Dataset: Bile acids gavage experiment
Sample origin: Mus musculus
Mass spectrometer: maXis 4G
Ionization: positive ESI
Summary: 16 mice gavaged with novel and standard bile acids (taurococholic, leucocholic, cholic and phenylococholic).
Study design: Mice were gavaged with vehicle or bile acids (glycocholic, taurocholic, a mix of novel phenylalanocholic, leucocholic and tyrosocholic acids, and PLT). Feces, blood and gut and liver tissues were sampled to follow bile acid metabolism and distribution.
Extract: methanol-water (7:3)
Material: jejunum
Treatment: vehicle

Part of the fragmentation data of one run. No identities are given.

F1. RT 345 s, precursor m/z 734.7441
| mass | abundance |
| --- | --- |
| 86.099 | 16.7 |
| 175.124 | 12.1 |
| 184.071 | 27.0 |
| 185.127 | 13.7 |
| 243.132 | 12.9 |
| 256.167 | 22.4 |
| 355.234 | 15.7 |
| 424.281 | 13.7 |
| 488.255 | 100.0 |
| 489.260 | 14.2 |
| 511.313 | 25.0 |
| 559.289 | 36.5 |
| 560.298 | 13.4 |
| 644.015 | 13.6 |

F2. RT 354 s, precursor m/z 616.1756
| mass | abundance |
| --- | --- |
| 107.084 | 5.1 |
| 129.100 | 11.6 |
| 145.098 | 4.8 |
| 147.114 | 4.8 |
| 161.127 | 10.6 |
| 215.065 | 5.0 |
| 227.179 | 5.0 |
| 355.108 | 4.9 |
| 411.014 | 5.0 |
| 462.251 | 5.5 |
| 557.157 | 20.8 |
| 558.189 | 5.9 |
| 614.191 | 5.3 |
| 616.174 | 100.0 |

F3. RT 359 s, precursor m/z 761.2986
| mass | abundance |
| --- | --- |
| 135.093 | 6.4 |
| 184.073 | 38.9 |
| 199.184 | 7.2 |
| 297.122 | 8.6 |
| 299.138 | 82.4 |
| 300.140 | 18.1 |
| 337.234 | 6.8 |
| 445.293 | 8.1 |
| 457.162 | 9.7 |
| 475.098 | 7.5 |
| 475.170 | 100.0 |
| 476.175 | 24.9 |
| 477.179 | 6.0 |
| 583.254 | 6.7 |

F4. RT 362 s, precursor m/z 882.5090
| mass | abundance |
| --- | --- |
| 104.108 | 11.8 |
| 184.073 | 26.2 |
| 437.187 | 4.4 |
| 450.292 | 4.4 |
| 468.307 | 100.0 |
| 469.311 | 21.4 |

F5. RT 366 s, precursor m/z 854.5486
| mass | abundance |
| --- | --- |
| 104.108 | 38.9 |
| 415.209 | 4.8 |
| 437.195 | 8.7 |
| 481.231 | 35.2 |
| 482.238 | 9.9 |
| 505.231 | 4.0 |
| 513.346 | 4.2 |
| 540.303 | 100.0 |
| 541.304 | 29.4 |
| 542.330 | 6.3 |

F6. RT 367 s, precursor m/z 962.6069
| mass | abundance |
| --- | --- |
| 104.105 | 6.9 |
| 184.074 | 7.9 |
| 481.227 | 16.9 |
| 540.306 | 100.0 |
| 541.306 | 33.8 |
| 542.323 | 48.5 |
| 543.330 | 13.7 |
| 565.316 | 4.8 |

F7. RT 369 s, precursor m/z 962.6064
| mass | abundance |
| --- | --- |
| 104.109 | 14.2 |
| 129.102 | 4.1 |
| 184.075 | 5.2 |
| 229.117 | 4.3 |
| 452.295 | 6.1 |
| 481.226 | 11.5 |
| 507.315 | 5.9 |
| 540.305 | 100.0 |
| 541.307 | 23.3 |
| 542.315 | 14.0 |
| 543.310 | 4.5 |

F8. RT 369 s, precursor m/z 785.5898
| mass | abundance |
| --- | --- |
| 104.109 | 8.8 |
| 120.083 | 14.1 |
| 129.106 | 7.0 |
| 184.072 | 100.0 |
| 185.077 | 7.8 |
| 195.100 | 8.2 |
| 275.209 | 8.5 |
| 356.292 | 7.4 |
| 357.277 | 41.7 |
| 358.284 | 23.6 |
| 367.254 | 8.7 |
| 437.188 | 10.6 |
| 441.216 | 8.3 |
| 540.305 | 10.5 |

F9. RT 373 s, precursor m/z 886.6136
| mass | abundance |
| --- | --- |
| 104.108 | 8.9 |
| 184.073 | 14.2 |
| 494.321 | 100.0 |
| 495.326 | 23.4 |

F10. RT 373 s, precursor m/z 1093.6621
| mass | abundance |
| --- | --- |
| 104.108 | 14.0 |
| 184.070 | 14.5 |
| 263.242 | 6.6 |
| 264.245 | 6.5 |
| 355.285 | 30.4 |
| 356.288 | 18.7 |
| 494.314 | 20.5 |
| 496.311 | 6.0 |
| 516.298 | 28.5 |
| 518.349 | 6.8 |
| 697.408 | 5.9 |
| 701.373 | 100.0 |
| 702.375 | 53.3 |
| 703.379 | 16.3 |

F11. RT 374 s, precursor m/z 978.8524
| mass | abundance |
| --- | --- |
| 246.152 | 29.7 |
| 317.191 | 27.3 |
| 356.195 | 28.7 |
| 431.235 | 36.6 |
| 488.256 | 100.0 |
| 489.254 | 35.1 |
| 494.312 | 10.9 |
| 495.317 | 9.5 |
| 516.299 | 12.1 |
| 559.289 | 58.4 |
| 560.298 | 17.1 |
| 672.374 | 13.9 |
| 801.415 | 14.1 |
| 914.492 | 10.2 |

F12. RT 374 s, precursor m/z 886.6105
| mass | abundance |
| --- | --- |
| 104.109 | 7.8 |
| 184.072 | 12.7 |
| 494.321 | 100.0 |
| 495.325 | 22.6 |
| 496.337 | 4.6 |
| 516.302 | 9.2 |

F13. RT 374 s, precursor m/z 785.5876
| mass | abundance |
| --- | --- |
| 86.099 | 9.2 |
| 104.108 | 18.9 |
| 167.103 | 8.5 |
| 184.072 | 59.1 |
| 185.076 | 6.4 |
| 187.110 | 7.1 |
| 189.166 | 7.7 |
| 321.268 | 8.9 |
| 339.270 | 6.6 |
| 357.278 | 100.0 |
| 358.280 | 44.6 |
| 391.234 | 7.0 |
| 457.233 | 15.5 |
| 516.311 | 24.3 |

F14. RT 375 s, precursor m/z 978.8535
| mass | abundance |
| --- | --- |
| 175.119 | 15.3 |
| 246.158 | 9.9 |
| 317.188 | 11.6 |
| 337.275 | 16.4 |
| 356.194 | 15.1 |
| 361.272 | 10.1 |
| 478.292 | 21.9 |
| 488.256 | 53.3 |
| 489.254 | 14.4 |
| 494.322 | 13.5 |
| 500.274 | 100.0 |
| 501.275 | 25.5 |
| 502.284 | 20.9 |
| 559.294 | 22.6 |

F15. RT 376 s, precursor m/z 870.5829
| mass | abundance |
| --- | --- |
| 337.271 | 100.0 |
| 338.277 | 21.7 |
| 339.281 | 6.1 |
| 478.292 | 18.3 |
| 479.297 | 7.7 |

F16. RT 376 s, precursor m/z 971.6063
| mass | abundance |
| --- | --- |
| 184.071 | 10.2 |
| 337.271 | 9.1 |
| 476.322 | 4.5 |
| 494.321 | 100.0 |
| 495.325 | 31.1 |
| 520.339 | 6.0 |
| 542.328 | 4.2 |

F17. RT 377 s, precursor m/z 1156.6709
| mass | abundance |
| --- | --- |
| 337.269 | 100.0 |
| 338.274 | 25.7 |
| 478.288 | 79.1 |
| 479.290 | 23.1 |
| 482.319 | 25.4 |
| 483.324 | 5.2 |
| 520.335 | 8.5 |

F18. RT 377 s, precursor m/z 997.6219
| mass | abundance |
| --- | --- |
| 184.072 | 64.6 |
| 482.320 | 26.1 |
| 494.322 | 5.5 |
| 520.337 | 100.0 |
| 521.338 | 23.9 |

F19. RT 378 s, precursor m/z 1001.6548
| mass | abundance |
| --- | --- |
| 104.106 | 8.2 |
| 184.072 | 97.1 |
| 185.073 | 6.0 |
| 361.270 | 11.1 |
| 482.320 | 89.1 |
| 483.322 | 19.8 |
| 484.325 | 4.9 |
| 502.293 | 5.6 |
| 520.336 | 100.0 |
| 521.339 | 44.8 |
| 522.343 | 7.1 |
| 1001.652 | 28.9 |

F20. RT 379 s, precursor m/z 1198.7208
| mass | abundance |
| --- | --- |
| 184.072 | 34.8 |
| 520.336 | 100.0 |
| 521.340 | 27.3 |
| 522.342 | 7.2 |
| 542.316 | 4.7 |

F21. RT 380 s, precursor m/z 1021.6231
| mass | abundance |
| --- | --- |
| 184.072 | 58.9 |
| 520.336 | 6.0 |
| 542.318 | 10.0 |
| 544.337 | 100.0 |
| 545.340 | 30.4 |
| 546.345 | 5.1 |

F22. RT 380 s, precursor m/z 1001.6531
| mass | abundance |
| --- | --- |
| 184.072 | 100.0 |
| 185.075 | 6.2 |
| 385.272 | 11.3 |
| 478.288 | 9.5 |
| 482.323 | 9.0 |
| 500.272 | 5.7 |
| 520.337 | 100.0 |
| 521.338 | 54.8 |
| 522.341 | 12.7 |
| 526.288 | 12.0 |

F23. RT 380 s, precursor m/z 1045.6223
| mass | abundance |
| --- | --- |
| 184.072 | 73.1 |
| 185.075 | 6.3 |
| 507.248 | 4.6 |
| 520.337 | 13.2 |
| 542.323 | 6.9 |
| 544.338 | 29.9 |
| 545.339 | 12.9 |
| 566.319 | 44.9 |
| 567.321 | 14.1 |
| 568.338 | 100.0 |
| 569.342 | 30.8 |
| 570.343 | 7.5 |

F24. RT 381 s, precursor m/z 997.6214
| mass | abundance |
| --- | --- |
| 184.073 | 13.3 |
| 520.338 | 100.0 |
| 521.341 | 26.0 |
| 522.342 | 5.1 |

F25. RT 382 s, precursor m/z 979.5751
| mass | abundance |
| --- | --- |
| 337.270 | 24.7 |
| 338.274 | 9.8 |
| 361.272 | 29.0 |
| 362.281 | 9.3 |
| 460.279 | 14.4 |
| 478.287 | 78.1 |
| 479.296 | 16.3 |
| 484.284 | 14.7 |
| 500.273 | 6.0 |
| 502.292 | 100.0 |
| 503.297 | 28.0 |
| 504.301 | 5.8 |
| 520.339 | 21.1 |
| 521.341 | 6.7 |

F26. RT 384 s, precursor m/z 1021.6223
| mass | abundance |
| --- | --- |
| 104.107 | 4.6 |
| 184.072 | 6.0 |
| 520.338 | 100.0 |
| 521.341 | 29.6 |
| 522.345 | 4.6 |
| 542.320 | 5.4 |
| 544.338 | 18.2 |
| 545.342 | 4.3 |

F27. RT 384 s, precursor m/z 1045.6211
| mass | abundance |
| --- | --- |
| 104.108 | 7.3 |
| 184.073 | 10.2 |
| 520.337 | 100.0 |
| 521.340 | 65.8 |
| 522.344 | 33.3 |
| 523.346 | 6.5 |
| 542.319 | 9.0 |
| 544.338 | 21.8 |
| 545.339 | 6.9 |
| 568.339 | 6.8 |
| 1040.676 | 6.8 |
| 1041.680 | 20.9 |
| 1042.682 | 9.2 |

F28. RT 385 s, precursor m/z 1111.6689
| mass | abundance |
| --- | --- |
| 104.108 | 30.7 |
| 184.073 | 12.1 |
| 520.341 | 8.7 |
| 542.320 | 29.6 |
| 543.322 | 10.9 |
| 544.337 | 100.0 |
| 545.339 | 27.0 |
| 566.321 | 30.4 |
| 567.326 | 8.9 |
| 568.337 | 89.1 |
| 569.340 | 31.8 |
| 590.320 | 26.4 |
| 1109.657 | 16.0 |
| 1111.670 | 42.0 |

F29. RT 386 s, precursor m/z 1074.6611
| mass | abundance |
| --- | --- |
| 104.108 | 25.0 |
| 478.296 | 18.5 |
| 520.337 | 85.8 |
| 521.344 | 26.2 |
| 542.316 | 72.4 |
| 543.320 | 17.5 |
| 544.339 | 100.0 |
| 545.341 | 28.3 |
| 546.349 | 18.4 |
| 566.318 | 35.2 |
| 568.339 | 24.7 |
| 569.344 | 18.8 |
| 590.338 | 14.4 |
| 1061.655 | 18.5 |

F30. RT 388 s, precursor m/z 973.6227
| mass | abundance |
| --- | --- |
| 136.077 | 8.2 |
| 184.072 | 76.6 |
| 257.124 | 9.0 |
| 356.190 | 10.0 |
| 488.253 | 22.1 |
| 489.263 | 7.4 |
| 496.335 | 100.0 |
| 497.338 | 20.9 |
| 518.320 | 39.4 |
| 519.322 | 10.4 |
| 520.335 | 79.5 |
| 521.339 | 28.9 |
| 559.290 | 7.6 |
| 801.415 | 7.5 |
